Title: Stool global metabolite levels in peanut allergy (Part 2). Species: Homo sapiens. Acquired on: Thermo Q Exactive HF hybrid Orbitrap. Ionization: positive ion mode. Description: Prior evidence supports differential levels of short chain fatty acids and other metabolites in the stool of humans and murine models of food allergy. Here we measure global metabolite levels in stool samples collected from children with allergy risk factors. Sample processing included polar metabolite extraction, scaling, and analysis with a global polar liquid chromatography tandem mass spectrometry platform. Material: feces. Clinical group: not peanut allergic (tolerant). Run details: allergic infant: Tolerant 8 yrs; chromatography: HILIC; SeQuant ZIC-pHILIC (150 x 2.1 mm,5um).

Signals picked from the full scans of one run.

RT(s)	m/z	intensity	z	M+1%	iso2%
683	258.1570	2.1e5	-	-	-
683	111.0445	2.0e5	-	-	-
683	285.1429	1.5e5	-	-	-
683	198.0975	1.5e5	-	-	-
683	273.1431	1.4e5	-	-	-
683	232.1666	1.4e5	-	-	-
683	213.0563	1.2e5	-	-	-
683	197.0425	1.2e5	-	-	-
685	291.1538	6.3e5	1	15	-
685	147.0660	2.6e5	-	-	-
685	234.1328	2.4e5	-	-	-
685	184.0611	1.9e5	-	-	-
685	233.1140	1.9e5	-	-	-
685	255.0985	1.8e5	-	-	-
685	229.0826	1.6e5	-	-	-
685	241.0829	1.4e5	-	-	-
685	313.1385	1.3e5	-	-	-
685	285.1456	1.3e5	-	-	-
685	232.1650	1.2e5	-	-	-
686	154.0502	2.3e5	-	-	-
686	220.0820	2.0e5	-	-	-
686	252.1088	1.7e5	-	-	-
686	201.0368	1.1e5	-	-	-
687	146.1180	5.0e5	-	-	-
687	192.0866	3.5e5	-	-	-
687	244.2025	2.9e5	-	-	-
687	208.1183	1.1e5	-	-	-
689	161.0925	4.3e5	-	-	-
689	169.0587	3.2e5	-	-	-
689	256.0827	1.3e5	-	-	-
689	320.7087	1.1e5	-	-	-
689	189.0763	1.1e5	-	-	-
689	157.0502	1.1e5	-	-	-
690	241.1303	2.2e5	-	-	-
690	97.9920	2.1e5	-	-	-
690	253.1171	1.6e5	-	-	-
690	233.1122	1.5e5	-	-	-
691	160.1085	5.2e5	-	-	-
691	227.0737	4.0e5	1	12	-
691	253.1192	2.3e5	-	-	-
691	297.1432	1.3e5	-	-	-
693	169.0976	2.8e5	-	-	-
693	225.1853	2.7e5	-	-	-
693	214.0716	2.2e5	-	-	-
693	241.1286	1.8e5	-	-	-
694	213.0988	3.3e5	-	-	-
694	214.0913	1.6e5	-	-	-
694	96.0447	1.5e5	-	-	-
694	329.1687	1.1e5	-	-	-
694	198.0981	1.1e5	-	-	-
695	144.9825	5.6e5	-	-	-
695	130.0866	5.2e5	-	-	-
695	146.1180	4.9e5	-	-	-
695	277.1381	2.0e5	-	-	-
695	116.0710	1.7e5	-	-	-
695	152.1286	1.6e5	-	-	-
695	168.1025	1.6e5	-	-	-
695	146.9808	1.5e5	-	-	-
695	154.0504	1.3e5	-	-	-
695	96.0452	1.2e5	-	-	-
695	335.0932	1.2e5	-	-	-
695	147.1094	1.1e5	-	-	-
696	184.1083	4.7e5	-	-	-
696	236.1830	3.5e5	-	-	-
696	204.0983	2.6e5	-	-	-
696	277.1406	2.5e5	-	-	-
696	252.1066	2.3e5	-	-	-
696	84.0815	2.1e5	-	-	-
696	180.0448	2.1e5	-	-	-
696	157.0613	1.6e5	-	-	-
696	234.1094	1.6e5	-	-	-
696	257.1119	1.4e5	-	-	-
696	244.0916	1.2e5	-	-	-
696	204.1600	1.1e5	-	-	-
696	208.1185	1.1e5	-	-	-
696	219.0983	1.0e5	-	-	-
698	190.1190	6.3e5	-	-	-
698	171.1495	3.5e5	-	-	-
698	135.1020	2.5e5	-	-	-
698	234.1075	1.5e5	-	-	-
698	222.0978	1.5e5	-	-	-
698	133.0612	1.4e5	-	-	-
698	244.0939	1.4e5	-	-	-
698	323.1432	1.2e5	-	-	-
698	228.0974	1.2e5	-	-	-
698	190.1077	1.1e5	-	-	-
698	354.2866	1.1e5	-	-	-
698	297.1460	1.1e5	-	-	-
698	176.0686	1.0e5	-	-	-
699	248.0597	3.3e5	-	-	-
699	225.0636	2.1e5	-	-	-
699	148.0812	1.2e5	-	-	-
699	88.0765	1.2e5	-	-	-
699	156.0658	1.2e5	-	-	-
699	289.1881	1.2e5	-	-	-
699	316.1485	1.0e5	-	-	-
702	148.0284	6.1e5	-	-	-
702	146.1181	3.3e5	-	-	-
702	169.1339	2.1e5	-	-	-
702	301.1520	1.8e5	-	-	-
702	266.1043	1.4e5	-	-	-
702	274.1384	1.1e5	-	-	-
702	147.9953	1.1e5	-	-	-
702	274.1409	1.1e5	-	-	-
702	158.0812	1.1e5	-	-	-
703	291.1173	4.0e5	1	19	-
703	171.0768	3.7e5	-	-	-
703	248.0576	3.4e5	-	-	-
703	170.0427	3.0e5	-	-	-
703	224.0557	2.7e5	-	-	-
703	266.1067	1.9e5	-	-	-
703	301.1492	1.9e5	-	-	-
703	91.0589	1.5e5	-	-	-
703	146.0819	1.2e5	-	-	-
703	351.1740	1.1e5	-	-	-
704	290.1332	4.8e5	1	11	18
704	291.1195	4.5e5	1	17	-
704	149.0579	3.5e5	-	-	-
704	277.1210	3.2e5	-	-	-
704	148.4892	1.3e5	-	-	-
704	227.0655	1.2e5	-	-	-
704	174.0878	1.2e5	-	-	-
704	140.0346	1.1e5	-	-	-
704	259.0913	1.1e5	-	-	-
706	290.1357	4.6e5	1	11	19
706	148.0272	4.6e5	-	-	-
706	257.1506	2.9e5	-	-	-
706	118.1094	2.7e5	-	-	-
706	280.1038	2.0e5	-	-	-
706	333.1782	1.7e5	-	-	-
706	147.6336	1.5e5	-	-	-
706	118.0628	1.5e5	-	-	-
706	192.0248	1.5e5	-	-	-
706	200.0554	1.4e5	-	-	-
706	184.1088	1.1e5	-	-	-
706	259.0936	1.1e5	-	-	-
706	276.1537	1.1e5	-	-	-
706	298.1744	1.1e5	-	-	-
708	173.0562	4.7e5	-	-	-
708	113.0003	3.4e5	-	-	-
708	158.0451	3.3e5	-	-	-
708	257.1484	3.1e5	-	-	-
708	280.1013	2.3e5	-	-	-
708	203.1138	2.1e5	-	-	-
708	275.1612	1.7e5	-	-	-
708	101.0795	1.7e5	-	-	-
708	275.1590	1.7e5	-	-	-
708	351.1780	1.3e5	-	-	-
708	288.1175	1.2e5	-	-	-
709	333.1751	2.0e5	-	-	-
709	222.0798	1.4e5	-	-	-
709	152.1284	1.3e5	-	-	-
710	436.1829	2.0e5	-	-	-
710	256.0802	1.7e5	-	-	-
712	299.1612	4.4e5	1	14	-
712	189.1241	3.6e5	-	-	-
712	203.1140	1.9e5	-	-	-
712	146.1182	1.4e5	-	-	-
713	299.1588	3.6e5	1	18	-
713	118.0734	2.1e5	-	-	-
713	171.1496	2.1e5	-	-	-
713	113.0005	1.5e5	-	-	-
713	118.3914	1.5e5	-	-	-
713	101.0417	1.5e5	-	-	-
713	162.0876	1.4e5	-	-	-
713	117.7834	1.4e5	-	-	-
713	142.0502	1.4e5	-	-	-
713	114.0553	1.4e5	-	-	-
715	119.0839	5.3e5	-	-	-
715	258.1573	3.0e5	1	10	-
715	83.0497	2.0e5	-	-	-
715	118.0403	1.9e5	-	-	-
715	118.3923	1.8e5	-	-	-
715	282.0993	1.8e5	-	-	-
715	82.0658	1.4e5	-	-	-
715	171.0266	1.4e5	-	-	-
715	198.0381	1.4e5	-	-	-
715	216.1705	1.3e5	-	-	-
715	212.1748	1.2e5	-	-	-
715	149.1003	1.2e5	-	-	-
715	244.1646	1.1e5	-	-	-
716	258.1549	3.1e5	1	10	-
716	204.0979	1.3e5	-	-	-
716	117.8061	1.2e5	-	-	-
717	435.1901	3.6e5	1	32	-
717	271.1275	2.9e5	1	15	-
717	105.0745	2.7e5	-	-	-
717	117.7822	2.2e5	-	-	-
717	177.0593	1.2e5	-	-	-
717	216.1716	1.1e5	-	-	-
717	460.2007	1.1e5	-	-	-
719	329.1720	3.6e5	1	22	-
719	88.0400	3.4e5	-	-	-
719	135.1020	3.4e5	-	-	-
719	271.1300	2.4e5	1	18	-
719	146.9809	1.8e5	-	-	-
719	171.0270	1.7e5	-	-	-
719	142.0867	1.6e5	-	-	-
719	149.0449	1.4e5	-	-	-
719	128.0710	1.3e5	-	-	-
